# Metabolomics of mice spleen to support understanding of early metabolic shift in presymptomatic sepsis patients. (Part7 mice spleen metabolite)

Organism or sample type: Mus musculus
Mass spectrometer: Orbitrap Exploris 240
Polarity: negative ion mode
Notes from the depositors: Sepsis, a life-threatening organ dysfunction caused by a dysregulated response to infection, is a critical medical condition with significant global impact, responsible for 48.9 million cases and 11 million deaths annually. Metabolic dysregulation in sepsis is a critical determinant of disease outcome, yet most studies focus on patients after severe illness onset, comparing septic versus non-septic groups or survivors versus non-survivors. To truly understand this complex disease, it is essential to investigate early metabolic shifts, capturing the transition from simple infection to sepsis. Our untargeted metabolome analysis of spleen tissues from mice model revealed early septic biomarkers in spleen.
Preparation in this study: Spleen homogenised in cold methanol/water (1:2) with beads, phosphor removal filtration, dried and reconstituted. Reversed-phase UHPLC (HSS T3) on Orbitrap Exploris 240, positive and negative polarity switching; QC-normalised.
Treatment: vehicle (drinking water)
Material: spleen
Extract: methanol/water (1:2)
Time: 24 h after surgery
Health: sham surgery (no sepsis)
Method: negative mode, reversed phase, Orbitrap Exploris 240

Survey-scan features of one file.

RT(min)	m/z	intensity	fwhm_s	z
6.60	411.084	9.0e4	3	-
6.60	568.261	8.9e4	3	-
6.60	112.988	8.4e4	3	-
6.60	489.027	8.4e4	3	-
6.60	359.140	8.3e4	3	-
6.60	445.231	8.1e4	3	-
6.60	645.419	7.9e4	5	-
6.60	371.041	7.7e4	3	-
6.60	578.356	7.0e4	3	-
6.60	541.219	6.9e4	2	-
6.60	335.064	6.7e4	3	-
6.60	647.378	6.4e4	3	-
6.61	475.177	4.2e5	3	-
6.61	452.171	4.1e5	3	1
6.61	416.194	3.8e5	3	1
6.61	660.373	3.2e5	3	-
6.61	497.223	2.8e5	3	-
6.61	419.207	2.4e5	3	-
6.61	366.146	1.8e5	3	-
6.61	627.409	1.8e5	3	-
6.61	485.259	1.6e5	3	1
6.61	383.230	1.4e5	3	-
6.61	446.226	1.3e5	3	-
6.61	429.236	1.3e5	3	-
6.61	714.880	1.2e5	3	2
6.61	272.162	1.0e5	3	-
6.61	439.254	9.9e4	3	-
6.61	421.204	8.6e4	3	-
6.61	400.171	7.9e4	4	-
6.61	471.190	6.0e4	3	-
6.63	792.907	2.0e5	2	2
6.63	517.195	1.8e5	5	-
6.63	467.260	1.4e5	3	-
6.63	314.209	7.9e4	3	-
6.63	360.214	7.8e4	3	-
6.63	725.317	7.1e4	3	-
6.63	350.185	6.4e4	3	-
6.63	428.202	5.9e4	2	-
6.64	555.315	3.7e5	4	1
6.64	519.208	2.0e5	3	-
